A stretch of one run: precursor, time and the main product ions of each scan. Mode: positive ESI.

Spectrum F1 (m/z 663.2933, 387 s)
#Product m/z, abundance
337.274, 100
338.276, 22
155.010, 18
622.027, 12
229.044, 7
211.038, 5

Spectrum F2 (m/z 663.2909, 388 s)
#Product m/z, abundance
337.273, 100
338.280, 28
155.010, 25
622.026, 25
234.973, 10
229.047, 6
309.015, 6
211.037, 5

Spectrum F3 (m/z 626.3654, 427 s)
#Product m/z, abundance
623.032, 100
542.322, 27
624.036, 25
188.090, 21
541.013, 11
220.035, 9
152.069, 8
122.058, 8
543.328, 7
276.062, 6
206.103, 5
622.031, 5

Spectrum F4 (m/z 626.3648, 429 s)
#Product m/z, abundance
623.030, 100
624.039, 23
542.326, 13
188.091, 12
541.005, 10
543.326, 9
122.059, 9
220.034, 6
152.071, 5
276.061, 4

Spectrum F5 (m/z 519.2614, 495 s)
#Product m/z, abundance
519.262, 100
363.171, 15
307.109, 14
184.074, 7
251.047, 5

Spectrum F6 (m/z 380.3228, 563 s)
#Product m/z, abundance
184.073, 100
264.270, 45
236.235, 24
124.997, 16
265.269, 9
86.097, 6
185.076, 5

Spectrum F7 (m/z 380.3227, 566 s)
#Product m/z, abundance
184.073, 100
264.268, 48
236.237, 23
124.999, 13
265.273, 10
185.075, 5

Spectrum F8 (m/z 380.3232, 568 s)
#Product m/z, abundance
184.073, 100
264.269, 26
236.236, 17
265.272, 10
125.000, 10
86.097, 7
185.077, 7

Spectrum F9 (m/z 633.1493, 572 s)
#Product m/z, abundance
633.150, 100
355.067, 14
357.068, 13
301.060, 9
223.060, 8
299.062, 8
224.062, 8
225.046, 8
356.069, 7
358.065, 6
287.005, 6
373.102, 5
630.411, 4
285.017, 3

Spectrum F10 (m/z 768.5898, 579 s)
#Product m/z, abundance
184.072, 100
709.515, 14
768.591, 13
710.517, 8
146.981, 6
766.575, 6
185.074, 5

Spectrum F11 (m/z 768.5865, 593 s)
#Product m/z, abundance
184.073, 100
768.588, 20
709.516, 17
146.981, 14
710.517, 7
563.539, 7
629.550, 5
706.489, 4
765.566, 4

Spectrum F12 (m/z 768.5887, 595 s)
#Product m/z, abundance
184.072, 100
709.516, 18
768.589, 18
146.981, 11
710.519, 8
563.542, 7
765.558, 5
629.548, 5
706.481, 5

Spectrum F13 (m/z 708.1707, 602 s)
#Product m/z, abundance
708.173, 100
313.272, 29
314.275, 11
357.071, 9
184.073, 6
342.302, 6
301.056, 6
356.071, 6
300.063, 5
358.062, 5
362.027, 5
565.552, 4
392.288, 4
315.273, 4

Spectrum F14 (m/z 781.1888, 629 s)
#Product m/z, abundance
781.188, 100
184.072, 57
355.070, 22
357.067, 22
356.071, 15
223.064, 12
359.028, 12
299.062, 12
657.579, 10
361.028, 10
301.059, 9
371.098, 8
372.106, 8
339.289, 7

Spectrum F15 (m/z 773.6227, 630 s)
#Product m/z, abundance
184.073, 100
355.071, 24
299.060, 10
339.288, 9
359.027, 9
371.100, 8
223.063, 8
285.010, 7
429.088, 6
185.074, 5
356.066, 5

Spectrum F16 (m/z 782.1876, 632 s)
#Product m/z, abundance
184.072, 100
782.189, 18
657.581, 15
658.585, 8
722.549, 7
356.071, 6
337.271, 6
185.077, 6
339.281, 5
365.302, 5
779.571, 5
642.589, 4
641.589, 4
357.067, 4

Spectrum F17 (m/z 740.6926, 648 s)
#Product m/z, abundance
184.072, 100
740.690, 41
492.551, 31
493.555, 14
185.073, 6

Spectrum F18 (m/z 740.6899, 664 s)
#Product m/z, abundance
492.550, 100
740.693, 95
184.073, 86
493.554, 27
494.556, 6
148.995, 6
161.137, 5

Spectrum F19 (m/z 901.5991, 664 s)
#Product m/z, abundance
901.597, 100
649.411, 5
157.121, 4
203.129, 4
899.150, 3

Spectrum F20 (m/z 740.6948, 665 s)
#Product m/z, abundance
740.693, 100
492.549, 89
184.073, 85
493.554, 32
161.134, 7
148.998, 6
133.100, 5
494.561, 5
185.074, 4
508.547, 4

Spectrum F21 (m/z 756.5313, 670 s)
#Product m/z, abundance
756.531, 100
184.075, 30
753.532, 13
754.546, 8
627.536, 8
148.996, 7
337.267, 5

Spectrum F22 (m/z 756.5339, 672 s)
#Product m/z, abundance
756.525, 100
184.072, 26
148.997, 12
753.537, 10
754.540, 6
339.287, 5
337.274, 5
211.056, 4

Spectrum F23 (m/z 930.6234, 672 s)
#Product m/z, abundance
930.621, 100
591.365, 5
823.544, 5
649.430, 4
87.042, 3
928.142, 3
229.142, 3
533.328, 3
475.278, 3
765.497, 3
708.451, 3
707.454, 3
417.242, 2

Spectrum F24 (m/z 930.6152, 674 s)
#Product m/z, abundance
930.620, 100
765.508, 4
475.288, 3
591.375, 3
707.454, 3
533.339, 3
764.559, 2
928.135, 2
823.536, 2
417.239, 2

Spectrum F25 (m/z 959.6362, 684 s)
#Product m/z, abundance
959.641, 100
117.090, 5
591.383, 4
765.491, 4
823.526, 4
475.288, 4
881.573, 3
957.674, 3

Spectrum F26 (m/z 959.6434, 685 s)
#Product m/z, abundance
959.640, 100
533.329, 4
649.414, 4
99.081, 3
881.584, 3
765.498, 3

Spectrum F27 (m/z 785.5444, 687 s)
#Product m/z, abundance
785.549, 100
184.072, 17
657.591, 5
146.980, 4

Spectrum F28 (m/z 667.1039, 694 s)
#Product m/z, abundance
667.103, 100
87.043, 8
200.122, 8

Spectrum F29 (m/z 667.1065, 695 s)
#Product m/z, abundance
667.109, 100
651.765, 9
300.291, 9
591.368, 6
664.474, 6
665.534, 5

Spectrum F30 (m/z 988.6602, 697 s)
#Product m/z, abundance
988.663, 100
986.690, 6
823.534, 5
649.418, 5
591.381, 4

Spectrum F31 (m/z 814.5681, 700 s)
#Product m/z, abundance
814.575, 100
184.074, 14
747.500, 3

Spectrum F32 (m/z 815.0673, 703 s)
#Product m/z, abundance
815.070, 100
184.073, 19
747.494, 7
748.502, 5

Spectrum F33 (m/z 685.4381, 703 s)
#Product m/z, abundance
685.437, 100
683.438, 4

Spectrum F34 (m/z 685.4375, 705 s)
#Product m/z, abundance
685.436, 100
670.786, 1

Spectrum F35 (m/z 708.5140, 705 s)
#Product m/z, abundance
607.394, 100
551.330, 93
663.455, 84
495.266, 62
608.396, 48
664.459, 43
552.334, 42
496.275, 13
439.202, 11
609.402, 11
553.334, 8
665.473, 8
705.522, 6
686.115, 5

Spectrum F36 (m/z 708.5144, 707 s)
#Product m/z, abundance
607.393, 100
551.330, 85
663.456, 82
495.267, 52
664.457, 40
608.395, 40
552.332, 31
496.274, 17
439.204, 10
553.339, 7
665.460, 7
609.395, 5
497.266, 5

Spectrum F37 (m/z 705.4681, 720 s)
#Product m/z, abundance
705.464, 100
690.468, 16
641.510, 14
551.335, 12
495.263, 11
690.805, 11
663.455, 9
607.393, 8
417.259, 6
423.265, 6
568.360, 6
481.311, 5
702.718, 5
690.130, 5

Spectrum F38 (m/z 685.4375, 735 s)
#Product m/z, abundance
685.433, 100
683.437, 11

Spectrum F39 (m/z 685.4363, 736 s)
#Product m/z, abundance
685.438, 100
683.447, 11

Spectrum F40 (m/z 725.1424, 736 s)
#Product m/z, abundance
725.150, 100
685.436, 52
686.433, 18
148.997, 17
709.808, 10
723.489, 8
478.535, 8
600.501, 6
709.477, 6
599.499, 5
577.528, 5
167.006, 4
687.443, 4
597.484, 4

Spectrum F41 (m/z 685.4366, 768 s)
#Product m/z, abundance
685.436, 100
617.510, 16
90.977, 6
618.519, 6
683.454, 5

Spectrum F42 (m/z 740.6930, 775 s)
#Product m/z, abundance
740.692, 100
492.550, 90
493.553, 33
161.132, 21
508.542, 11
580.563, 9
119.084, 7
696.703, 6
494.557, 5
506.567, 5
578.553, 4
162.135, 4
509.546, 4
240.267, 4

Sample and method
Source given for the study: food metagenome
Instrument: maXis
This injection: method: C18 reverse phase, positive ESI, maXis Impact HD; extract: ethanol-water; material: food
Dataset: GFOP - Food - Plate1-26;28
Keywords: Food, Global FoodOmics, GFOP, Beverage
